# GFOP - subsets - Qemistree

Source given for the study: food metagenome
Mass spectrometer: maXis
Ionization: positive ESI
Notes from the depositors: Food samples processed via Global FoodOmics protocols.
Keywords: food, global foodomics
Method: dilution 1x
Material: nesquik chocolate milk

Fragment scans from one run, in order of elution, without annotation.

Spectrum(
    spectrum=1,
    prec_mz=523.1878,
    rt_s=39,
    mz=[85.027, 91.039, 97.027, 127.039, 138.065, 145.049, 146.051, 163.060, 164.062, 181.072, 182.074, 325.110],
    intensity=[45, 49, 27, 67, 43, 207, 25, 340, 38, 1000, 101, 52]
)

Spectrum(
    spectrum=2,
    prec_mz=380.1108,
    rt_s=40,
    mz=[132.100, 136.073, 138.065, 181.072, 182.076, 201.126, 203.054, 203.140, 219.019, 221.065, 237.029, 252.073, 255.041, 273.049, 274.051, 277.042, 291.059, 374.086],
    intensity=[49, 34, 177, 1000, 71, 41, 725, 78, 61, 174, 122, 57, 204, 479, 53, 25, 31, 55]
)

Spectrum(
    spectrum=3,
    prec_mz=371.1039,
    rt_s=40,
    mz=[130.065, 137.079, 138.066, 143.116, 158.997, 170.034, 177.008, 181.073, 189.007, 193.097, 201.007, 237.027, 261.027, 273.047, 279.039, 281.068, 297.046, 315.059],
    intensity=[74, 63, 79, 59, 91, 59, 72, 1000, 70, 143, 62, 128, 63, 133, 163, 74, 71, 139]
)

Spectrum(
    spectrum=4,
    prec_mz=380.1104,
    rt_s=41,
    mz=[132.100, 137.079, 138.066, 163.062, 181.072, 182.076, 201.123, 203.053, 203.140, 204.054, 219.020, 221.064, 237.031, 252.071, 255.040, 273.050, 274.047, 291.060],
    intensity=[52, 29, 199, 33, 1000, 82, 26, 856, 64, 40, 38, 181, 103, 76, 201, 547, 39, 38]
)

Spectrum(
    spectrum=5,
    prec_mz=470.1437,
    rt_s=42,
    mz=[138.066, 181.072, 182.075, 218.055, 219.016, 237.031, 242.101, 255.040, 273.050, 274.048, 289.127, 374.089, 399.082, 417.094, 418.096, 423.071, 435.102, 436.113],
    intensity=[85, 1000, 102, 28, 31, 46, 57, 119, 364, 36, 124, 33, 88, 596, 91, 30, 55, 29]
)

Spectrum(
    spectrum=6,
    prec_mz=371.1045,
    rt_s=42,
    mz=[138.066, 143.120, 163.062, 177.005, 181.071, 182.076, 191.039, 193.095, 199.070, 200.044, 201.003, 219.018, 261.024, 273.052, 279.037, 281.072, 297.048, 315.060],
    intensity=[149, 51, 65, 86, 1000, 103, 127, 73, 93, 96, 56, 87, 57, 125, 117, 72, 90, 86]
)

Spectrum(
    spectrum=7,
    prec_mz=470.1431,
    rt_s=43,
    mz=[138.067, 163.061, 181.071, 182.074, 237.030, 255.043, 273.051, 274.050, 277.003, 289.125, 290.130, 291.064, 399.084, 400.082, 405.097, 417.094, 418.098, 435.102],
    intensity=[88, 29, 1000, 103, 63, 82, 266, 27, 29, 138, 39, 30, 50, 27, 26, 455, 59, 52]
)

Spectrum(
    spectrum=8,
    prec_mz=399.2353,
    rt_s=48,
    mz=[86.095, 112.086, 115.085, 116.070, 129.065, 130.097, 133.096, 136.077, 156.116, 158.092, 175.120, 197.128, 198.127, 225.121, 271.178, 340.183, 382.206, 399.238],
    intensity=[51, 50, 44, 262, 150, 46, 46, 39, 52, 554, 328, 714, 79, 55, 52, 43, 59, 1000]
)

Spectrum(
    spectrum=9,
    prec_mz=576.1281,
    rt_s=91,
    mz=[105.034, 174.024, 192.033, 210.045, 218.011, 228.053, 236.023, 254.033, 255.035, 272.044, 276.999, 327.103, 345.111, 371.092, 397.070, 398.074, 415.082, 416.085],
    intensity=[109, 75, 172, 251, 86, 230, 491, 923, 111, 347, 81, 254, 181, 116, 336, 83, 1000, 261]
)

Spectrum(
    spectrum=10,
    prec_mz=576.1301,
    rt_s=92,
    mz=[105.031, 192.033, 210.044, 218.013, 228.055, 236.024, 254.033, 255.035, 272.044, 277.000, 327.102, 345.114, 346.113, 371.095, 397.072, 398.079, 415.081, 416.085],
    intensity=[118, 150, 389, 110, 351, 466, 1000, 138, 351, 97, 294, 199, 61, 111, 346, 87, 755, 238]
)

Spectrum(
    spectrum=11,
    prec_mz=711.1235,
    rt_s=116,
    mz=[206.993, 225.007, 243.018, 244.018, 261.028, 262.033, 279.040, 310.056, 365.106, 366.108, 375.039, 376.038, 393.051, 394.052, 411.060, 412.063, 413.059, 429.070],
    intensity=[30, 156, 316, 26, 756, 112, 79, 33, 93, 37, 57, 33, 160, 36, 1000, 118, 31, 72]
)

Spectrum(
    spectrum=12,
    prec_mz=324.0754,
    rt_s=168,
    mz=[93.033, 111.046, 125.060, 153.054, 154.056, 175.036, 175.977, 193.989, 199.044, 209.016, 211.999, 213.004, 227.024, 230.009, 231.016, 245.034, 248.021, 255.017],
    intensity=[129, 88, 310, 1000, 94, 175, 137, 268, 230, 82, 834, 83, 326, 850, 118, 458, 73, 70]
)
